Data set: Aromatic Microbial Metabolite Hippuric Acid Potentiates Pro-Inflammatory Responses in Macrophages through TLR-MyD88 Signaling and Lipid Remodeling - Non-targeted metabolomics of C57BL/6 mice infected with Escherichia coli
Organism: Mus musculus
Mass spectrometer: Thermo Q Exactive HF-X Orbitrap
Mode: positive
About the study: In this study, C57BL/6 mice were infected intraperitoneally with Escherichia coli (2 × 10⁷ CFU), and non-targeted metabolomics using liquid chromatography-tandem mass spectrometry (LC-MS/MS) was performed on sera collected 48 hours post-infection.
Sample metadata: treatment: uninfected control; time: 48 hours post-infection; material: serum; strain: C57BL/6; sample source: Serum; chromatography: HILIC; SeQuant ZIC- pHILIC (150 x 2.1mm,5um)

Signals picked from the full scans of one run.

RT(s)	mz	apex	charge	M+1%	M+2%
517	127.019	1.5e6	-	-	-
517	393.079	1.4e6	-	-	-
517	518.094	6.7e5	-	-	-
517	259.320	6.5e5	-	-	-
517	256.909	5.7e5	-	-	-
517	174.077	4.9e5	-	-	-
517	158.118	3.5e5	-	-	-
518	259.108	3.9e6	-	-	-
518	127.022	3.0e6	-	-	-
518	258.143	2.5e6	-	-	-
518	148.004	1.8e6	-	-	-
518	98.984	1.3e6	-	-	-
518	86.097	9.7e5	-	-	-
518	64.528	9.2e5	-	-	-
518	136.022	7.0e5	-	-	-
518	81.034	6.5e5	-	-	-
518	58.065	5.6e5	-	-	-
518	117.091	5.4e5	-	-	-
518	240.100	4.8e5	-	-	-
518	62.759	4.2e5	-	-	-
518	62.758	3.9e5	-	-	-
518	115.039	3.7e5	-	-	-
519	167.049	6.2e6	1	5	-
519	626.082	3.2e6	1	23	19
519	501.067	3.0e6	-	-	-
519	376.052	2.9e6	-	-	-
519	336.088	1.6e6	-	-	-
519	445.164	1.5e6	-	-	-
519	64.777	1.3e6	-	-	-
519	284.107	9.5e5	-	-	-
519	503.063	6.0e5	-	-	-
519	188.103	5.1e5	-	-	-
519	536.166	4.2e5	-	-	-
520	446.160	6.7e6	1	14	-
520	126.025	2.8e6	-	-	-
520	174.088	2.6e6	-	-	-
520	280.093	2.2e6	-	-	-
520	362.084	1.4e6	-	-	-
520	64.778	9.3e5	-	-	-
520	102.128	8.3e5	-	-	-
